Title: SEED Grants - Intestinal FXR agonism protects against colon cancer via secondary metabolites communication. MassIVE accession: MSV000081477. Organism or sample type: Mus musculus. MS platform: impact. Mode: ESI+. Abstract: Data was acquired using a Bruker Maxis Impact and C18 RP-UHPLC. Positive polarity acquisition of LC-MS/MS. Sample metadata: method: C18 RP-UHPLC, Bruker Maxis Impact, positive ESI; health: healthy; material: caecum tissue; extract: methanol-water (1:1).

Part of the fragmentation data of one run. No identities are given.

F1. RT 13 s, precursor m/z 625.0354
strong (>30%): 622.028 623.032
medium (5-30%): 477.988 540.007 558.016
weak (<5%): 393.970 413.976 455.988 475.995 541.007

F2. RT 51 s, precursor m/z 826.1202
strong (>30%): 188.070 622.029
medium (5-30%): 205.096 623.031
weak (<5%): 146.060 189.073 540.006

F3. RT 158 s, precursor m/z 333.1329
strong (>30%): 105.032 149.059
medium (5-30%): 120.083 123.043 136.080 271.105 286.288 288.962 298.110 331.207

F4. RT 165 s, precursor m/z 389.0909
strong (>30%): 223.026 241.037
medium (5-30%): 110.068 187.004 205.018 224.028 238.995 242.040 259.047 297.062

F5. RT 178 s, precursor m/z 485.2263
strong (>30%): 180.101 295.157 423.225 424.231
medium (5-30%): 181.106 244.132 294.147 350.198 363.206 408.206

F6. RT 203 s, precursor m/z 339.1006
strong (>30%): 100.022 120.080 206.065 247.090 293.097
medium (5-30%): 121.087 146.026 166.086 172.076 248.092

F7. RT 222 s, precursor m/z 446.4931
strong (>30%): 137.059 250.144 267.169
medium (5-30%): 159.090 179.071 204.137 220.104 237.133 251.146 268.174

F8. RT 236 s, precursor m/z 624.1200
strong (>30%): 622.028
medium (5-30%): 477.989 540.006
weak (<5%): 393.970 413.976 455.988 475.994 558.016

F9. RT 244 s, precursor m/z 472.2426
strong (>30%): 180.100
medium (5-30%): 86.097 130.068 168.069 181.106 183.100 303.168 305.118 347.157 401.093

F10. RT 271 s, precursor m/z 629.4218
strong (>30%): 185.127 298.211
medium (5-30%): 86.100 89.108 110.072 157.134 199.181 219.132 227.176 329.144

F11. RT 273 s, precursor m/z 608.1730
strong (>30%): 608.171
medium (5-30%): 180.100 549.158 550.156 606.175
weak (<5%): 303.173 492.125 505.127 551.163 565.152

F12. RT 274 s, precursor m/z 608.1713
strong (>30%): 549.157 608.170
medium (5-30%): 550.162
weak (<5%): 129.105 180.101 303.174 492.122 565.154 593.144 606.170
